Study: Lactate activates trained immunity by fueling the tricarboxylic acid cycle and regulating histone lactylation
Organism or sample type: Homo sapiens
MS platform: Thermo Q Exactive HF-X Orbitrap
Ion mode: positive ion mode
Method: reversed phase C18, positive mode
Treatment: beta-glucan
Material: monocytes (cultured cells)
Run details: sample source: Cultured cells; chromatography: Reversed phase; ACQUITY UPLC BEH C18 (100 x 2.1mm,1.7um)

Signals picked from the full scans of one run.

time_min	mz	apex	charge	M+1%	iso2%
3.86	663.3107	9.5e3	3	80	-
3.89	656.2678	3.6e4	2	55	-
3.89	662.6924	8.7e3	3	111	-
3.90	640.3341	1.1e4	-	-	-
3.90	674.3454	7.3e3	1	30	-
3.93	658.2933	2.3e4	1	31	8
3.93	640.6683	6.2e3	-	-	-
3.93	676.3319	1.9e4	1	34	-
3.94	779.3399	1.1e4	1	35	-
3.95	699.7918	6.5e3	2	57	-
3.95	914.7663	6.6e3	1	31	-
3.97	913.3890	4.0e4	3	118	-
3.97	696.3257	6.4e3	-	-	-
3.98	1031.9919	1.2e5	2	106	-
3.98	685.9891	2.6e4	3	100	-
3.98	695.9907	1.4e4	-	-	-
3.98	705.9667	2.1e4	3	138	-
4.00	695.6566	1.3e4	-	-	-
4.00	785.9291	7.3e3	2	69	-
4.02	660.3190	1.6e4	1	31	-
4.02	767.3712	1.4e4	2	84	-
4.02	750.4102	1.2e4	2	77	-
4.02	758.3588	9.7e3	2	69	-
4.05	692.0423	8.5e3	3	91	-
4.06	690.2951	8.6e3	2	56	-
4.07	777.8299	7.5e3	2	66	-
4.07	666.8263	6.3e3	-	-	-
4.08	667.0767	1.0e4	-	-	-
4.09	731.3671	2.1e4	1	30	7
4.10	667.3275	6.1e3	-	-	-
4.10	716.2542	1.2e4	1	33	-
4.12	646.8364	6.9e3	-	-	-
4.13	681.3312	2.6e4	2	67	-
4.14	682.3628	2.5e4	2	66	-
4.16	742.3119	1.5e4	2	77	-
4.18	733.8011	6.8e3	2	108	-
4.19	643.8274	1.2e4	-	-	-
4.19	719.3555	8.5e3	-	-	-
4.20	642.8242	4.1e4	2	71	-
4.20	701.3814	2.4e4	1	32	9
4.21	734.3476	1.6e4	2	84	-
4.24	665.2884	1.1e4	2	58	-
4.24	718.3608	9.8e3	-	-	-
4.28	645.3447	1.0e4	1	37	-
4.28	760.8814	6.4e3	2	72	-
4.29	661.3035	1.4e4	1	35	8
4.30	686.2801	2.0e4	1	31	4
4.31	953.9408	1.2e5	2	99	-
4.31	653.9338	1.2e4	3	116	-
4.31	678.2892	1.2e4	2	57	-
4.31	652.8049	2.7e4	2	66	-
4.31	964.9322	6.5e3	2	110	-
4.32	680.3090	1.4e4	2	52	-
4.33	645.8009	1.8e4	2	50	-
4.34	705.8766	7.2e3	1	36	-
4.35	720.6334	1.1e4	-	-	-
4.35	714.3657	9.6e3	1	37	-
4.36	706.3777	1.1e4	-	-	-
4.36	720.3827	1.1e4	-	-	-
4.36	720.1320	6.8e3	1	58	-
4.37	706.1272	1.1e4	2	53	-
4.39	826.3570	1.7e4	-	-	-
4.39	716.3816	1.6e4	1	40	-
4.41	826.8585	1.7e4	-	-	-
4.41	827.3599	7.5e3	-	-	-
4.43	830.4246	1.2e4	1	36	-
4.43	665.3538	6.5e3	2	67	-
4.44	775.2647	2.1e4	1	30	8
4.45	806.1943	1.0e4	1	44	-
4.46	692.3087	1.2e4	1	38	-
4.46	706.6651	1.1e4	3	107	-
4.47	767.3920	8.9e3	1	43	-
4.48	762.3500	1.4e4	1	26	-
4.48	840.9111	9.1e3	2	122	-
4.50	777.8542	8.4e3	2	85	-
4.50	678.9222	2.1e4	1	16	-
4.51	660.7722	1.0e4	-	-	-
4.51	717.8635	6.9e3	-	-	-
4.52	777.3168	5.8e4	2	77	-
4.52	709.9336	4.1e4	-	-	-
4.52	792.4097	4.1e4	-	-	-
4.52	710.0768	4.1e4	-	-	-
4.52	925.0791	9.9e3	-	-	-
4.52	718.1141	7.6e3	-	-	-
4.53	993.7053	5.6e4	-	-	-
4.53	993.9057	4.3e4	-	-	-
4.53	993.1038	1.9e4	-	-	-
4.53	949.8883	1.5e4	-	-	-
4.53	654.2467	1.2e4	1	29	-
4.53	924.6784	1.2e4	-	-	-
4.54	827.9214	7.8e4	-	-	-
4.54	792.2426	6.2e4	-	-	-
4.54	710.2199	3.6e4	-	-	-
4.54	792.5764	2.9e4	-	-	-
4.54	831.4083	1.8e4	1	37	14
4.54	679.3515	1.6e4	-	-	-
4.54	710.5061	1.4e4	-	-	-
4.54	759.3867	7.8e3	-	-	-
4.54	924.4777	1.1e4	-	-	-
4.55	828.0884	1.1e5	1	7	-
